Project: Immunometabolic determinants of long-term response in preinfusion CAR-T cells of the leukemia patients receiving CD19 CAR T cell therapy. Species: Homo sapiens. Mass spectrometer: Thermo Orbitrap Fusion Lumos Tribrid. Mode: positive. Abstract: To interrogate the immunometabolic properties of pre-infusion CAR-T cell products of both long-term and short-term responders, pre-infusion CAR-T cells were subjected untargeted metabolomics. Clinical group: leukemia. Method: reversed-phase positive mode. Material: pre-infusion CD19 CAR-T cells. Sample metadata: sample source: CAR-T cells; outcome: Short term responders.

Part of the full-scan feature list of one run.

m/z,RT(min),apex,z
141.9586,8.39,8.2e5,-
342.3368,8.39,3.7e5,-
172.9563,8.39,1.9e5,-
138.9952,8.39,1.7e5,-
308.1971,8.39,1.7e5,-
265.2163,8.39,1.6e5,-
165.9828,8.39,3.2e5,-
181.1588,8.39,2.1e5,-
326.3783,8.40,5.1e5,1
115.9640,8.40,2.5e5,-
354.2854,8.40,1.7e5,-
111.0201,8.41,1.3e6,-
112.0178,8.41,4.8e5,-
223.9885,8.41,3.5e5,-
156.9906,8.41,1.6e5,-
139.9878,8.42,1.3e6,-
113.9635,8.42,1.0e6,-
494.8119,8.42,2.8e5,-
195.9935,8.42,1.6e5,-
358.3682,8.43,5.6e5,1
614.6435,8.44,4.2e5,-
327.2532,8.44,3.4e5,1
367.2459,8.44,3.2e5,-
368.3525,8.45,8.1e5,1
438.1971,8.47,8.0e5,-
453.1678,8.47,3.6e5,-
432.2384,8.47,3.4e5,1
297.2426,8.47,2.8e5,-
281.1383,8.47,2.0e5,-
295.2270,8.48,7.9e5,-
460.2697,8.48,2.8e5,-
270.3157,8.48,1.7e5,-
335.2403,8.48,1.5e5,-
178.2864,8.49,3.3e5,-
200.2010,8.50,1.0e6,-
477.1804,8.50,2.4e5,-
270.2426,8.51,3.1e5,-
297.0827,8.51,2.8e5,-
293.1748,8.51,2.5e5,-
197.1536,8.51,2.5e5,-
830.6849,8.52,2.4e5,-
111.0201,8.53,1.3e6,-
113.9636,8.53,9.7e5,-
124.0868,8.53,9.7e5,-
526.2932,8.54,1.5e6,1
618.3486,8.54,3.7e5,1
385.2740,8.54,2.9e5,1
140.0817,8.54,2.4e5,-
734.5295,8.54,2.1e5,-
126.1025,8.55,3.0e5,-
219.1955,8.55,2.8e5,-
111.0916,8.55,2.4e5,-
422.7714,8.55,1.9e5,2
128.1181,8.55,1.5e5,-
153.1135,8.55,1.5e5,-
360.3625,8.56,3.8e5,1
690.5007,8.56,2.3e5,1
369.1827,8.57,9.9e5,1
646.4744,8.57,3.7e5,1
430.3893,8.57,3.6e5,-
313.1202,8.57,2.1e5,-
178.2851,8.58,5.7e5,-
209.1172,8.58,2.1e5,-
386.2094,8.58,1.8e5,-
602.4479,8.58,5.5e5,1
325.2011,8.58,5.2e5,-
335.2198,8.58,3.4e5,-
702.5634,8.58,1.9e5,-
630.5541,8.58,1.8e5,-
361.2739,8.59,9.1e5,1
524.2752,8.59,4.2e5,-
435.7792,8.59,3.2e5,2
353.2508,8.59,2.9e5,1
355.2301,8.59,2.1e5,-
428.3737,8.60,1.3e6,1
558.4216,8.60,6.6e5,1
750.4641,8.60,2.0e5,1
792.5895,8.60,1.6e5,-
514.3953,8.61,5.9e5,1
139.9878,8.63,1.1e6,-
470.3690,8.63,6.7e5,1
312.3627,8.63,1.8e5,-
546.3535,8.64,2.2e5,-
327.0783,8.65,1.0e6,1
426.3429,8.65,5.1e5,1
454.3894,8.65,2.8e5,-
493.3347,8.65,2.5e5,-
365.2885,8.65,2.4e5,-
691.4719,8.65,1.5e5,-
382.3165,8.66,3.4e5,-
568.3403,8.66,2.4e5,-
429.2485,8.67,7.4e5,1
446.2751,8.67,5.7e5,-
321.2636,8.67,1.6e5,-
647.4455,8.68,2.6e5,2
603.4194,8.70,4.0e5,2
625.4319,8.70,3.1e5,2
528.3087,8.70,1.3e6,1
111.0201,8.70,1.0e6,-
110.0712,8.70,3.7e5,-
